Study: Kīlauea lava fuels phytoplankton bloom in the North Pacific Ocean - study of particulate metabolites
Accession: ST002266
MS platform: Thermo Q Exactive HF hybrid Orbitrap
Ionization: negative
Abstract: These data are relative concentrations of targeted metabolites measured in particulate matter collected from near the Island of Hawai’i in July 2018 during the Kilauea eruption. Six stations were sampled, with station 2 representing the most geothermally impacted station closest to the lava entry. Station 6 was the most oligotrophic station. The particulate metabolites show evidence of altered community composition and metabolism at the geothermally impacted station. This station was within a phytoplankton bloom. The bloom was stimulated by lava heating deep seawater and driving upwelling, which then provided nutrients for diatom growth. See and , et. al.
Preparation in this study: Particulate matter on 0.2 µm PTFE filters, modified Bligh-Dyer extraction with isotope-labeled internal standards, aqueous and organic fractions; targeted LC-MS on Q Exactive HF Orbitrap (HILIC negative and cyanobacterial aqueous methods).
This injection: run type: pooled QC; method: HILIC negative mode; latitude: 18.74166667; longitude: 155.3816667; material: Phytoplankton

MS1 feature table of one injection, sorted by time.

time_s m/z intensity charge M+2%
93 320.9444 1.6e5 - -
93 281.2489 8.7e4 - -
93 366.0357 8.4e4 - -
93 212.1314 5.9e4 - -
94 279.1608 1.1e5 - -
94 264.0639 9.7e4 - -
95 194.0614 1.8e5 - -
95 428.8375 7.5e4 - -
96 277.1812 8.1e4 - -
96 426.8393 7.9e4 - -
96 448.2746 7.0e4 - -
97 60.9667 2.6e5 - -
97 338.2394 2.2e5 - -
97 267.1970 2.1e5 - -
97 309.1714 1.7e5 - -
97 560.8764 1.7e5 - -
97 225.1859 1.6e5 - -
97 236.1057 1.2e5 - -
97 60.9793 9.6e4 - -
98 333.2077 2.5e5 - -
98 359.2234 1.2e5 - -
98 221.1546 1.1e5 - -
98 205.0504 1.1e5 - -
98 325.1845 9.7e4 - -
98 347.2002 8.9e4 - -
98 164.0347 7.2e4 - -
99 61.1146 3.6e5 - -
99 163.0610 1.5e5 - -
99 85.9984 1.5e5 - -
99 269.2126 1.5e5 - -
99 229.1443 9.7e4 - -
99 233.1546 8.9e4 - -
100 60.9737 1.3e5 - -
100 241.1810 1.2e5 - -
100 331.1920 1.2e5 - -
101 60.8694 3.5e5 - -
101 401.0882 1.9e5 - -
101 291.1242 1.7e5 - -
101 309.2079 7.8e4 - -
101 160.9108 7.4e4 - -
